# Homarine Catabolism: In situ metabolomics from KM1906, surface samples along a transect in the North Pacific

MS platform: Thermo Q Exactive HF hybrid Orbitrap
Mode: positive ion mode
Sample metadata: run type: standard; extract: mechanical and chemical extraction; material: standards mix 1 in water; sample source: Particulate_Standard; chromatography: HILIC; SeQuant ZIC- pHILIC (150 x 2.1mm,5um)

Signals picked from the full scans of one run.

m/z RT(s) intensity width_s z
60.058 1054 1.5e5 45 -
75.056 1056 4.1e5 18 -
262.888 1058 1.4e5 17 -
257.933 1059 2.8e6 15 -
140.004 1059 3.7e5 63 -
344.929 1059 3.5e5 15 1
303.902 1059 3.0e5 15 1
274.960 1059 2.0e5 16 -
72.082 1069 1.7e5 12 -
112.062 1070 1.6e5 15 -
95.050 1072 2.4e5 101 -
95.044 1073 3.7e5 36 -
130.086 1077 1.8e5 34 -
60.058 1077 1.4e5 48 -
147.113 1078 3.3e5 35 -
104.071 1085 4.1e5 70 -
102.022 1091 3.8e5 91 -
95.050 1097 2.4e5 10 -
61.040 1099 6.1e5 57 -
95.050 1106 2.1e5 5 -
114.956 1109 1.5e5 57 -
102.034 1113 1.9e5 156 -
72.081 1114 1.7e5 23 -
112.062 1114 2.2e5 5 -
86.061 1114 1.3e5 145 -
114.092 1115 5.2e5 101 -
83.061 1116 4.7e5 135 -
70.066 1117 1.3e5 16 -
60.058 1117 1.2e5 24 -
175.119 1118 3.1e6 37 1
95.050 1118 2.7e5 12 -
112.062 1118 1.6e5 13 -
95.044 1121 3.5e5 33 -
122.007 1123 4.4e5 211 -
116.002 1124 2.5e5 112 -
140.021 1124 1.5e5 163 -
62.061 1125 3.6e5 95 -
75.056 1127 4.0e5 71 -
95.050 1128 2.8e5 24 -
103.051 1130 1.3e5 126 -
104.071 1134 3.9e5 19 -
124.038 1134 1.7e5 599 -
75.056 1143 4.0e5 34 -
95.044 1146 3.4e5 65 -
116.002 1147 2.7e5 14 -
95.050 1148 2.5e5 4 1
104.071 1153 3.7e5 9 1
102.022 1153 4.1e5 25 -
116.002 1157 3.0e5 64 -
112.062 1157 1.7e5 17 -
122.007 1162 4.2e5 27 -
94.546 1162 2.7e5 210 -
104.071 1163 3.7e5 96 -
82.538 1165 4.1e5 108 -
95.050 1166 3.2e5 19 -
102.022 1173 4.5e5 60 -
82.538 1181 3.8e5 15 -
118.035 1182 3.9e5 179 -
84.012 1184 4.4e5 165 -
75.056 1190 4.1e5 43 -
62.061 1191 3.2e5 17 -
95.044 1199 3.2e5 10 -
95.050 1201 2.9e5 35 -
114.092 1204 5.3e5 99 -
60.058 1206 1.3e5 75 -
95.050 1209 2.7e5 6 -
95.050 1212 2.9e5 5 -
75.056 1215 4.2e5 23 -
95.044 1215 3.4e5 43 -
118.035 1216 3.9e5 12 -
62.061 1217 3.2e5 53 -
102.022 1227 4.1e5 7 -
95.050 1230 2.8e5 9 -
75.056 1234 3.7e5 4 -
82.538 1236 4.2e5 71 -
95.050 1237 2.9e5 8 -
84.012 1243 4.4e5 4 -
102.022 1243 4.2e5 10 -
166.046 1244 9.7e5 507 -
112.062 1244 2.2e5 15 -
72.081 1244 1.5e5 24 -
83.061 1246 3.5e5 61 -
118.035 1250 4.0e5 31 -
119.069 1250 2.1e5 217 -
95.050 1251 3.8e5 61 -
82.538 1259 4.4e5 14 -
95.044 1259 3.4e5 24 -
114.092 1261 5.3e5 62 -
118.035 1263 4.3e5 14 -
104.071 1268 3.8e5 64 -
102.034 1268 2.0e5 88 -
94.546 1271 2.5e5 33 -
140.004 1275 3.9e5 97 -
95.044 1277 3.0e5 7 -
75.056 1284 4.7e5 67 -
75.056 1308 4.6e5 17 -
95.050 1309 3.4e5 5 -
94.547 1309 2.4e5 15 -
